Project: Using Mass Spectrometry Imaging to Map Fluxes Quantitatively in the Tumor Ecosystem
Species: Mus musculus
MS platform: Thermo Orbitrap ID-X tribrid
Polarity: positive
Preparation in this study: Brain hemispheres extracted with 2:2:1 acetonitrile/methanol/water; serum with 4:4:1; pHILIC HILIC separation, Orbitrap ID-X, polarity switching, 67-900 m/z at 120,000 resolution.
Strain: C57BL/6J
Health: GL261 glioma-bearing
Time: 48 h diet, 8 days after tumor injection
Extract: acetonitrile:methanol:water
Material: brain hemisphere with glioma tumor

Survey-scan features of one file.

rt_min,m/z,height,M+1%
15.36,91.054,2.3e3,-
15.36,179.106,1.9e3,-
15.36,314.927,1.9e3,-
15.36,214.144,1.8e3,-
15.36,139.095,1.8e3,-
15.36,436.860,1.5e3,-
15.36,416.865,1.5e3,-
15.36,213.092,1.4e3,-
15.36,417.872,1.3e3,-
15.36,279.981,1.2e3,-
15.39,550.881,2.9e4,-
15.39,98.984,2.9e4,-
15.39,121.086,9.0e3,-
15.39,131.118,8.2e3,-
15.39,355.954,5.4e3,-
15.39,84.044,5.1e3,-
15.39,435.931,3.7e3,-
15.39,572.849,3.0e3,-
15.39,75.055,2.7e3,-
15.39,427.378,2.0e3,-
15.39,476.812,1.6e3,-
15.39,112.039,1.3e3,-
15.43,163.133,4.5e3,-
15.43,125.071,4.3e3,-
15.43,126.055,4.0e3,-
15.43,96.044,3.5e3,-
15.43,134.012,3.3e3,-
15.43,97.005,1.8e3,-
15.43,176.985,1.3e3,-
15.46,86.096,3.2e3,-
15.46,143.081,1.9e3,-
15.46,144.102,1.9e3,-
15.46,136.022,1.4e3,-
15.49,98.984,2.8e4,-
15.49,120.024,5.8e3,-
15.49,84.044,5.2e3,-
15.49,102.055,5.1e3,-
15.49,147.113,3.7e3,-
15.49,151.097,3.2e3,-
15.49,594.813,2.0e3,-
15.49,176.958,1.4e3,-
15.49,180.065,1.4e3,-
15.49,166.097,1.2e3,-
15.53,157.029,7.9e3,-
15.53,112.051,6.0e3,-
15.53,158.154,5.3e3,-
15.53,612.824,2.9e3,-
15.53,75.100,2.7e3,-
15.53,374.910,2.6e3,-
15.53,792.746,2.5e3,-
15.53,331.954,2.3e3,-
15.53,218.940,2.3e3,-
15.53,770.778,2.0e3,-
15.53,610.809,1.8e3,-
15.53,660.759,1.1e3,-
15.53,551.885,1.1e3,-
15.56,134.012,4.4e3,-
15.56,132.102,4.2e3,-
15.56,337.943,2.3e3,-
15.56,614.807,2.1e3,-
15.56,376.921,1.8e3,-
15.56,174.128,1.8e3,-
15.56,259.975,1.8e3,-
15.56,415.902,1.4e3,-
15.59,173.081,3.8e3,-
15.59,130.050,2.9e3,-
15.59,110.060,2.8e3,-
15.59,134.081,1.8e3,-
15.59,237.993,1.2e3,-
15.63,114.066,2.7e4,6
15.63,120.024,6.8e3,-
15.63,105.954,2.7e3,-
15.63,181.122,1.7e3,-
15.63,456.828,1.3e3,-
15.63,173.128,1.0e3,-
15.66,131.118,8.3e3,-
15.66,411.918,8.1e3,-
15.66,280.121,5.6e3,-
15.66,354.939,4.9e3,-
15.66,147.113,4.0e3,-
15.66,132.065,2.7e3,-
15.66,259.962,1.5e3,-
15.66,336.909,1.5e3,-
15.66,217.998,1.3e3,-
15.66,141.102,1.2e3,-
15.69,123.080,3.9e3,-
15.69,102.013,1.7e3,-
15.69,139.075,1.6e3,-
15.69,612.783,1.5e3,-
15.73,103.956,6.8e3,-
15.73,89.060,5.4e3,-
15.73,170.118,3.6e3,-
15.73,630.784,1.8e3,-
15.73,167.081,1.2e3,-
15.73,96.081,1.2e3,-
15.76,84.044,5.1e3,-
15.76,86.096,3.2e3,-
15.76,74.060,3.1e3,-
15.79,123.055,4.1e4,-
15.79,81.045,1.1e4,-
15.79,95.060,5.4e3,-
15.79,115.087,3.3e3,-
15.79,792.760,2.2e3,-
15.79,214.144,1.7e3,-
15.79,228.196,1.1e3,-
15.83,177.975,1.2e4,-
15.83,109.101,1.3e3,-
15.83,137.096,1.3e3,-
15.86,83.060,7.5e3,-
15.86,209.117,1.3e3,-
